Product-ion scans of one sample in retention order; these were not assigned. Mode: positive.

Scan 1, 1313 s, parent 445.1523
[(100.999,3)|(109.087,1)|(118.058,1)|(120.041,6)|(124.039,2)|(133.067,1)|(263.154,2)|(281.168,2)|(282.130,24)|(283.147,3)|(284.139,2)|(287.067,3)|(305.052,1)|(313.113,1)|(315.178,2)|(317.200,2)|(367.179,2)|(417.167,6)|(427.221,2)|(430.202,2)|(443.256,7)|(445.156,100)]

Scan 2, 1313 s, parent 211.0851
[(113.035,4)|(114.038,3)|(115.053,100)|(116.053,14)|(117.056,3)|(139.051,4)|(140.049,30)|(141.055,6)|(142.065,5)|(167.064,2)|(168.070,7)|(169.076,8)|(193.083,2)]

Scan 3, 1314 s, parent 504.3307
[(106.066,13)|(109.059,11)|(118.064,35)|(130.061,12)|(131.073,10)|(132.078,100)|(144.079,14)|(145.086,17)|(146.091,15)|(158.094,11)|(159.106,13)|(174.132,73)|(175.127,10)|(279.157,29)|(280.162,10)|(321.048,15)|(331.211,31)|(427.246,15)|(429.257,78)|(447.274,9)|(502.310,9)|(504.324,60)]

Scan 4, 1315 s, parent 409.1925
[(102.054,2)|(105.069,4)|(106.067,4)|(108.043,35)|(119.080,3)|(120.059,2)|(126.054,22)|(136.038,100)|(137.040,6)|(154.048,10)|(274.161,6)|(307.242,5)|(325.250,7)|(326.248,3)|(335.232,8)|(353.247,24)|(354.248,11)|(371.259,13)|(372.265,7)|(389.267,7)|(391.181,7)|(407.290,2)]

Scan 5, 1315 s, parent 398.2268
[(98.092,100)|(107.087,15)|(108.049,8)|(117.067,10)|(120.042,85)|(129.072,10)|(131.083,8)|(147.099,9)|(303.095,11)|(317.220,8)|(319.162,14)|(321.042,56)|(321.162,22)|(322.073,12)|(331.206,13)|(368.154,8)|(379.075,8)|(380.202,8)|(381.239,9)|(382.313,11)|(396.315,41)|(398.223,36)]

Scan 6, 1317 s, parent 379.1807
[(92.045,7)|(120.042,100)|(121.045,10)|(260.126,11)|(361.176,2)|(377.208,2)]

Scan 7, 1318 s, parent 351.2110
[(91.046,1)|(92.060,1)|(104.050,1)|(105.032,1)|(106.059,1)|(107.081,1)|(109.093,1)|(110.055,1)|(120.044,5)|(129.057,1)|(147.051,2)|(271.125,1)|(272.111,1)|(273.118,2)|(289.209,1)|(293.091,1)|(307.128,1)|(331.210,1)|(333.201,2)|(335.211,1)|(349.188,17)|(351.213,100)]

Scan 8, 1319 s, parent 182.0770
[(93.066,53)|(95.080,71)|(96.040,54)|(100.996,55)|(102.994,85)|(103.049,100)|(105.069,49)|(106.046,43)|(108.089,99)|(109.052,55)|(109.111,44)|(120.042,43)|(121.060,100)|(122.064,42)|(123.038,40)|(123.090,41)|(124.048,47)|(126.053,48)|(136.075,66)|(151.079,44)|(163.036,40)|(164.065,42)]

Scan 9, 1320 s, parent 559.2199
[(107.085,72)|(120.046,87)|(263.155,35)|(269.105,37)|(279.148,69)|(293.217,53)|(295.166,36)|(305.073,51)|(305.178,45)|(307.181,40)|(319.167,53)|(331.187,49)|(345.166,47)|(358.200,45)|(359.210,48)|(371.254,46)|(389.200,46)|(396.192,42)|(495.222,50)|(526.221,48)|(541.309,40)|(557.273,100)]

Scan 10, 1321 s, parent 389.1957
[(105.066,9)|(117.063,9)|(120.043,21)|(136.973,30)|(154.986,34)|(172.998,58)|(261.081,71)|(262.091,8)|(266.986,13)|(294.213,12)|(301.215,9)|(308.977,100)|(309.969,18)|(310.970,19)|(311.179,9)|(312.138,10)|(312.976,9)|(326.987,38)|(328.980,11)|(345.167,12)|(371.235,21)|(387.239,40)]

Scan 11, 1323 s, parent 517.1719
[(118.058,9)|(120.046,21)|(279.170,11)|(287.061,47)|(305.074,66)|(306.077,9)|(323.153,12)|(325.171,9)|(336.140,11)|(337.141,10)|(354.155,52)|(355.156,10)|(356.164,100)|(367.151,9)|(373.147,15)|(475.174,9)|(483.193,9)|(491.199,12)|(499.167,34)|(500.176,19)|(514.302,9)|(515.304,14)]

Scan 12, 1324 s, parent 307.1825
[(91.048,30)|(95.080,38)|(104.051,14)|(105.071,32)|(106.064,13)|(107.079,20)|(113.091,16)|(116.055,20)|(117.070,22)|(118.076,29)|(120.041,50)|(121.046,14)|(126.035,89)|(136.973,18)|(153.136,15)|(154.985,15)|(172.991,23)|(273.174,21)|(275.158,14)|(288.161,20)|(289.173,18)|(305.168,100)]

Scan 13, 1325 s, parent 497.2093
[(102.051,15)|(107.066,4)|(108.042,19)|(109.097,15)|(120.043,7)|(126.054,11)|(135.057,5)|(136.040,100)|(137.042,12)|(154.046,13)|(164.038,8)|(237.096,5)|(265.079,66)|(266.089,16)|(283.093,13)|(369.113,10)|(406.266,4)|(465.292,4)|(466.260,4)|(480.184,4)|(494.330,20)|(495.312,12)]

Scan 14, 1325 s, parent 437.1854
[(105.070,4)|(108.041,9)|(120.044,20)|(126.054,9)|(130.062,3)|(132.041,11)|(136.038,100)|(137.044,4)|(147.055,5)|(154.049,10)|(160.038,7)|(261.089,5)|(279.095,35)|(298.156,8)|(302.213,4)|(385.240,11)|(403.251,6)|(417.231,6)|(418.221,4)|(419.183,6)|(421.250,5)|(435.237,11)]

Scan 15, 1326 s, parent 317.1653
[(91.049,40)|(92.048,42)|(95.078,55)|(101.036,17)|(103.050,66)|(105.066,74)|(107.096,28)|(119.081,55)|(120.043,100)|(130.066,46)|(143.093,24)|(162.974,32)|(237.141,22)|(258.118,22)|(272.165,38)|(280.207,20)|(283.203,47)|(287.137,35)|(299.211,42)|(301.170,57)|(302.153,35)|(315.209,54)]

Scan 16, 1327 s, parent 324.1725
[(91.049,8)|(93.070,14)|(104.057,12)|(105.069,24)|(107.079,11)|(109.094,10)|(115.053,8)|(118.064,9)|(120.071,13)|(129.062,9)|(130.051,8)|(132.067,8)|(152.087,6)|(247.127,8)|(279.131,8)|(280.157,9)|(289.182,12)|(295.094,8)|(305.144,26)|(306.167,100)|(307.157,23)|(322.213,11)]

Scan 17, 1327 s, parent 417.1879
[(91.049,8)|(95.081,10)|(99.074,15)|(105.066,20)|(106.066,12)|(107.072,9)|(119.080,7)|(120.043,81)|(121.049,9)|(133.077,6)|(136.079,11)|(289.079,100)|(290.089,9)|(295.143,6)|(311.066,8)|(341.187,6)|(359.174,8)|(371.212,8)|(382.253,7)|(399.209,7)|(415.208,26)|(415.327,22)]

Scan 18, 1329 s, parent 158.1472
[(102.087,100)|(103.092,9)|(104.038,10)|(115.055,25)|(130.059,38)]

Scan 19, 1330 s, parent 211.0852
[(113.037,3)|(114.038,3)|(115.053,100)|(116.053,11)|(139.054,6)|(140.049,34)|(141.054,8)|(142.062,5)|(166.060,2)|(167.062,4)|(168.069,7)|(169.077,10)|(193.078,2)]

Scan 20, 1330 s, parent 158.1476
[(73.935,3)|(82.049,22)|(91.045,18)|(102.091,100)|(103.045,34)|(103.092,22)|(110.150,11)|(115.053,13)|(129.034,18)|(130.065,42)|(130.914,3)|(134.052,3)]

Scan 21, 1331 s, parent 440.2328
[(92.042,2)|(118.059,1)|(120.042,4)|(123.073,1)|(144.070,1)|(277.159,1)|(278.111,1)|(286.138,4)|(301.141,1)|(303.190,7)|(305.174,43)|(306.172,7)|(307.179,2)|(335.242,1)|(356.184,2)|(361.189,1)|(362.209,1)|(363.246,1)|(385.239,1)|(420.223,1)|(438.259,19)|(440.238,100)]

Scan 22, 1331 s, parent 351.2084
[(105.060,18)|(110.079,7)|(120.053,12)|(121.066,15)|(125.095,7)|(144.081,8)|(154.093,8)|(157.098,7)|(273.165,6)|(275.156,8)|(289.211,9)|(291.176,7)|(293.160,6)|(302.187,14)|(305.115,9)|(306.110,11)|(316.201,12)|(317.185,7)|(331.215,15)|(332.221,36)|(333.196,15)|(349.192,100)]

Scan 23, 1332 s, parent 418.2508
[(92.048,5)|(93.058,3)|(94.064,4)|(95.077,7)|(99.076,14)|(105.067,11)|(106.068,4)|(107.083,12)|(109.091,3)|(118.061,4)|(120.042,100)|(121.040,7)|(121.096,6)|(133.098,5)|(136.073,6)|(145.098,3)|(289.078,6)|(364.228,5)|(382.235,17)|(400.252,4)|(401.241,3)|(416.348,18)]

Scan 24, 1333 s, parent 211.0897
[(113.037,3)|(114.041,3)|(115.053,100)|(116.054,13)|(139.052,7)|(140.049,33)|(141.054,9)|(142.064,6)|(166.061,3)|(167.062,5)|(168.069,8)|(169.077,15)|(193.082,3)|(211.093,5)]

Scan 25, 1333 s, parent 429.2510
[(92.042,3)|(100.072,6)|(107.048,24)|(120.042,100)|(121.045,4)|(130.064,4)|(131.079,3)|(144.046,3)|(305.148,48)|(306.141,5)|(323.160,11)|(324.167,3)|(332.170,2)|(385.130,2)|(427.226,7)]

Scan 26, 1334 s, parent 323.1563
[(91.046,7)|(92.044,6)|(100.070,100)|(101.067,6)|(103.048,17)|(104.048,9)|(105.056,8)|(111.015,6)|(116.057,7)|(117.054,9)|(120.044,32)|(123.114,6)|(132.048,6)|(261.167,7)|(278.178,7)|(280.133,7)|(289.163,6)|(291.149,7)|(295.104,9)|(306.190,10)|(307.173,7)|(321.190,24)]

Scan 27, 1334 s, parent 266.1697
[(91.048,100)|(93.064,35)|(95.081,41)|(100.064,26)|(101.027,22)|(103.051,27)|(104.046,44)|(105.064,52)|(107.086,89)|(109.093,47)|(115.057,37)|(119.084,41)|(120.089,36)|(121.102,28)|(123.032,23)|(131.083,23)|(133.072,30)|(135.111,25)|(137.101,23)|(147.115,25)|(157.100,24)|(257.159,21)]

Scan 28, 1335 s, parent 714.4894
[(98.090,1)|(307.185,13)|(308.193,2)|(312.125,1)|(327.173,1)|(351.213,2)|(367.187,1)|(387.183,1)|(389.198,1)|(417.207,1)|(427.198,1)|(429.246,1)|(430.216,1)|(431.207,1)|(432.220,4)|(433.211,1)|(460.175,1)|(473.225,1)|(711.379,1)|(712.297,1)|(714.494,100)]

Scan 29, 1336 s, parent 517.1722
[(109.063,35)|(120.041,16)|(243.071,13)|(277.171,23)|(279.178,11)|(287.064,65)|(291.143,10)|(308.183,15)|(323.144,19)|(336.145,18)|(354.151,100)|(355.158,16)|(356.148,22)|(380.327,28)|(381.349,19)|(413.141,13)|(440.354,12)|(441.345,21)|(464.222,12)|(499.172,45)|(514.233,12)|(515.244,32)]

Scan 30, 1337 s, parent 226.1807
[(91.050,31)|(95.076,56)|(97.051,37)|(98.059,20)|(103.065,24)|(106.078,22)|(107.076,100)|(109.092,36)|(110.112,24)|(111.085,20)|(113.024,44)|(114.082,56)|(115.047,63)|(123.115,27)|(126.035,47)|(129.066,40)|(136.114,22)|(138.114,20)|(144.039,34)|(148.065,31)|(149.099,23)|(155.026,36)]

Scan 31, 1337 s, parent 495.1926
[(108.043,15)|(109.056,3)|(111.077,3)|(120.045,3)|(126.049,6)|(127.060,4)|(136.038,100)|(137.041,6)|(146.037,6)|(154.052,7)|(156.052,3)|(164.039,5)|(237.079,7)|(265.080,69)|(266.082,6)|(270.143,3)|(282.145,8)|(283.103,3)|(319.180,9)|(320.166,2)|(434.263,3)|(493.312,20)]

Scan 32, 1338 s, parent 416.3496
[(91.051,4)|(99.070,3)|(105.065,6)|(107.084,5)|(110.096,3)|(119.079,6)|(120.043,23)|(121.104,3)|(130.036,4)|(131.078,3)|(132.045,2)|(133.092,3)|(147.057,3)|(148.039,5)|(161.130,4)|(331.226,2)|(369.195,5)|(398.325,4)|(400.218,3)|(401.199,3)|(414.331,6)|(416.349,100)]

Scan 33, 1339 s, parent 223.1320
[(91.045,52)|(92.045,15)|(93.057,13)|(97.007,27)|(105.065,15)|(107.075,26)|(108.070,17)|(109.018,19)|(109.069,16)|(112.020,100)|(113.031,89)|(117.063,14)|(118.073,15)|(121.006,13)|(121.075,40)|(122.074,16)|(126.036,49)|(127.026,14)|(136.094,14)|(137.100,19)|(144.052,80)|(149.021,19)]

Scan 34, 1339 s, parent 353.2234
[(91.048,1)|(104.040,1)|(105.066,3)|(106.063,1)|(119.082,1)|(120.038,1)|(133.132,1)|(145.101,1)|(147.093,2)|(174.129,1)|(273.155,1)|(277.163,1)|(279.210,2)|(292.204,1)|(297.227,5)|(298.227,3)|(315.226,1)|(332.218,1)|(333.197,1)|(335.201,1)|(351.211,36)|(353.228,100)]

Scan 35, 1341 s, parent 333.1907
[(93.064,6)|(95.079,6)|(105.064,12)|(107.068,5)|(109.096,9)|(112.037,20)|(113.041,7)|(117.060,8)|(118.061,26)|(120.044,9)|(129.072,6)|(130.068,9)|(253.122,7)|(272.131,11)|(277.211,9)|(278.228,6)|(286.146,8)|(301.132,10)|(302.176,5)|(319.136,9)|(331.176,34)|(333.194,100)]

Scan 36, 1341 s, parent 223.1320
[(99.020,10)|(101.012,7)|(102.090,8)|(105.057,8)|(107.111,18)|(109.094,12)|(110.016,8)|(112.019,30)|(113.027,100)|(114.023,22)|(114.933,4)|(115.065,7)|(117.068,12)|(120.052,8)|(123.080,7)|(126.029,4)|(129.065,8)|(132.866,4)|(144.060,12)|(146.073,9)|(180.038,8)|(221.160,10)]

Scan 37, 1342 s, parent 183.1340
[(81.062,3)|(91.051,6)|(93.064,7)|(94.077,4)|(95.079,100)|(96.090,3)|(97.079,5)|(99.087,3)|(105.070,9)|(107.084,17)|(109.104,13)|(113.111,3)|(119.080,8)|(122.076,2)|(125.045,3)|(126.034,3)|(127.050,3)|(128.064,2)|(134.976,2)|(152.055,2)|(164.065,3)]

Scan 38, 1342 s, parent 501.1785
[(120.039,3)|(124.031,3)|(287.062,8)|(338.156,100)|(339.158,15)|(340.161,2)|(423.256,3)|(473.186,3)|(501.182,52)]

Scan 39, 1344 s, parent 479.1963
[(108.044,16)|(109.099,12)|(126.053,12)|(136.038,100)|(137.041,5)|(146.025,5)|(154.050,8)|(155.107,11)|(164.035,15)|(247.071,2)|(265.084,5)|(303.157,3)]

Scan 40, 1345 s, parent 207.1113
[(91.048,53)|(94.037,46)|(95.085,26)|(97.009,25)|(105.072,42)|(106.053,15)|(107.079,100)|(109.047,19)|(109.098,26)|(115.051,47)|(117.064,16)|(119.083,16)|(121.057,36)|(123.116,23)|(130.155,17)|(131.013,17)|(132.963,18)|(134.075,17)|(135.060,15)|(145.072,18)|(162.066,40)|(164.065,15)]

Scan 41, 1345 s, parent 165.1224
[(91.046,3)|(102.038,2)|(103.054,17)|(104.047,2)|(105.067,100)|(106.073,18)|(108.083,2)|(121.088,2)]

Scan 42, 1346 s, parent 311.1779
[(100.994,5)|(103.046,3)|(105.069,12)|(107.085,5)|(108.067,3)|(109.072,3)|(117.063,7)|(119.084,3)|(121.062,4)|(127.031,4)|(128.053,4)|(135.109,4)|(136.970,4)|(145.065,4)|(267.136,4)|(268.140,3)|(275.196,17)|(276.199,4)|(277.213,5)|(293.205,11)|(294.211,5)|(311.182,100)]

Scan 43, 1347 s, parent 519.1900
[(109.061,2)|(120.049,2)|(127.076,5)|(275.119,1)|(277.077,1)|(295.183,3)|(305.074,30)|(306.073,4)|(317.110,2)|(321.047,2)|(321.166,3)|(356.169,27)|(357.169,4)|(358.167,1)|(439.224,3)|(441.137,1)|(486.186,1)|(491.203,1)|(501.298,1)|(516.274,1)|(517.248,8)|(519.193,100)]

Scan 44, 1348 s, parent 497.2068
[(102.051,11)|(108.043,27)|(109.066,9)|(116.068,3)|(118.027,3)|(120.048,12)|(126.054,7)|(127.074,49)|(128.082,3)|(136.038,100)|(137.042,7)|(146.024,5)|(154.050,13)|(164.035,14)|(265.082,38)|(266.084,7)|(283.091,36)|(284.089,4)|(338.158,12)|(468.197,4)|(478.235,3)|(495.333,30)]

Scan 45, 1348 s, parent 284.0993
[(91.051,4)|(92.047,2)|(93.067,4)|(95.086,3)|(105.061,5)|(109.092,4)|(113.032,7)|(114.028,2)|(117.063,5)|(123.064,2)|(130.058,3)|(135.125,2)|(140.048,100)|(141.051,7)|(142.072,2)|(167.061,34)|(185.072,6)|(238.095,6)|(282.203,4)|(284.102,46)]

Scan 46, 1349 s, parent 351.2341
[(156.079,13)|(259.122,24)|(289.210,37)|(291.182,22)|(333.204,33)|(349.192,100)]

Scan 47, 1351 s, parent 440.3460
[(98.092,11)|(99.097,1)|(120.043,1)|(126.123,1)|(133.098,1)|(303.198,1)|(364.294,1)|(380.329,33)|(381.333,10)|(382.338,2)|(438.261,2)|(440.351,100)]

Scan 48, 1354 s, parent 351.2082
[(91.051,19)|(112.037,39)|(119.085,18)|(120.040,40)|(121.066,53)|(139.055,13)|(140.029,19)|(161.095,13)|(273.151,23)|(275.147,14)|(289.212,64)|(315.194,12)|(331.206,14)|(333.213,18)|(349.197,100)]

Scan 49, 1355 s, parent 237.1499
[(91.043,26)|(94.062,13)|(95.078,15)|(104.054,13)|(105.072,43)|(107.073,20)|(109.107,18)|(110.045,14)|(115.054,19)|(117.059,17)|(119.082,16)|(120.043,77)|(121.073,49)|(123.076,16)|(125.065,15)|(129.034,17)|(130.066,100)|(131.073,14)|(132.063,13)|(135.088,30)|(158.068,27)|(161.047,15)]

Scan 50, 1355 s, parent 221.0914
[(91.052,7)|(94.017,5)|(95.008,6)|(99.025,5)|(103.051,12)|(105.061,14)|(107.079,6)|(108.031,6)|(108.076,6)|(109.059,5)|(112.021,50)|(113.026,100)|(116.057,12)|(119.076,6)|(120.038,13)|(121.070,6)|(126.039,13)|(127.035,5)|(144.042,44)|(149.010,6)|(149.132,8)|(159.105,5)]

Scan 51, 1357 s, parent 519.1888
[(113.059,6)|(120.046,1)|(135.056,1)|(142.048,1)|(277.075,2)|(287.069,1)|(305.074,28)|(306.078,2)|(307.076,1)|(343.197,1)|(356.167,25)|(357.171,2)|(491.201,2)|(501.192,1)|(516.328,1)|(517.266,2)|(519.195,100)]

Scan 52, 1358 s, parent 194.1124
[(91.052,53)|(92.047,26)|(93.063,20)|(94.048,28)|(96.040,43)|(105.063,56)|(107.086,25)|(112.033,45)|(115.097,20)|(118.075,36)|(119.045,30)|(120.042,67)|(121.059,44)|(122.071,22)|(130.089,21)|(131.099,22)|(138.054,100)|(139.115,22)|(150.077,28)|(153.097,27)|(165.088,24)|(184.109,22)]

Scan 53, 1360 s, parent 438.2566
[(98.094,2)|(106.064,1)|(118.058,1)|(120.042,3)|(148.078,1)|(286.135,2)|(295.115,1)|(299.137,1)|(301.164,1)|(303.192,42)|(304.197,6)|(359.230,1)|(361.148,1)|(363.251,1)|(380.326,5)|(381.336,1)|(390.207,1)|(393.201,1)|(419.262,2)|(421.167,2)|(436.264,4)|(438.261,100)]

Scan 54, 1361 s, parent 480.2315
[(102.050,4)|(108.043,16)|(109.082,5)|(120.058,7)|(126.053,8)|(127.074,40)|(136.038,82)|(137.043,4)|(146.028,3)|(154.051,8)|(164.034,13)|(261.027,2)|(265.084,6)|(303.159,14)|(304.151,4)|(333.206,2)|(446.279,7)|(447.268,4)|(448.258,3)|(460.258,4)|(478.258,6)|(480.233,100)]

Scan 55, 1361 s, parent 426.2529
[(94.066,3)|(103.049,4)|(120.073,28)|(130.059,6)|(144.046,5)|(271.089,5)|(275.112,3)|(286.134,6)|(291.191,47)|(292.198,6)|(347.191,5)|(349.193,3)|(367.172,5)|(380.172,3)|(380.325,4)|(381.205,5)|(393.207,3)|(398.340,5)|(406.230,3)|(409.288,3)|(424.277,6)|(426.258,100)]

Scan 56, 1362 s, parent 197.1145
[(79.049,21)|(91.048,100)|(95.044,73)|(95.082,54)|(97.058,37)|(98.055,21)|(105.056,40)|(109.060,59)|(110.033,29)|(111.038,50)|(112.047,41)|(113.055,35)|(118.058,29)|(119.092,26)|(124.054,35)|(135.117,24)|(136.100,21)|(137.054,33)|(140.045,44)|(141.047,27)|(141.138,21)|(169.119,23)]

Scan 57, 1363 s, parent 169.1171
[(63.888,14)|(97.056,48)|(106.059,88)|(108.049,55)|(108.107,38)|(109.065,50)|(115.047,38)|(116.061,41)|(121.093,12)|(122.064,100)|(123.077,50)|(126.048,40)|(136.099,59)|(139.083,45)|(154.021,38)]

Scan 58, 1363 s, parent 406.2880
[(100.069,7)|(105.071,9)|(107.089,12)|(117.059,5)|(120.043,7)|(131.078,7)|(145.100,6)|(293.205,5)|(317.219,21)|(318.233,6)|(329.195,5)|(335.236,100)|(336.238,21)|(352.264,37)|(353.256,49)|(354.249,14)|(370.274,49)|(371.269,28)|(372.263,5)|(375.189,10)|(388.285,26)|(389.283,8)]

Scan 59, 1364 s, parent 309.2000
[(91.049,3)|(96.072,3)|(103.048,3)|(105.070,12)|(109.069,5)|(117.071,3)|(120.045,3)|(121.099,3)|(124.074,3)|(133.085,3)|(136.970,5)|(173.003,4)|(271.211,8)|(272.199,8)|(273.176,4)|(275.195,8)|(289.181,4)|(290.202,6)|(291.200,9)|(293.194,5)|(307.188,34)|(309.203,100)]

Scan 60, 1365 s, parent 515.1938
[(105.071,4)|(120.042,6)|(124.029,4)|(200.032,2)|(289.140,3)|(301.081,13)|(303.034,3)|(307.189,3)|(321.115,2)|(323.156,2)|(325.168,2)|(329.185,3)|(338.158,100)|(339.160,22)|(340.162,5)|(350.163,3)|(356.150,3)|(485.196,3)|(497.210,3)|(512.284,4)|(513.278,9)]

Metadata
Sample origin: Streptomyces
MS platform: GCT
Study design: Streptomyces isolates were obtained from marine sponges around an island and profiled by mass spectrometry. The runs are four different isolates without replicates or a designed comparison.
Sample: setting: marine sponge-associated; material: bacterial culture isolated from marine sponge
Dataset: Streptomyces from around Sabang island
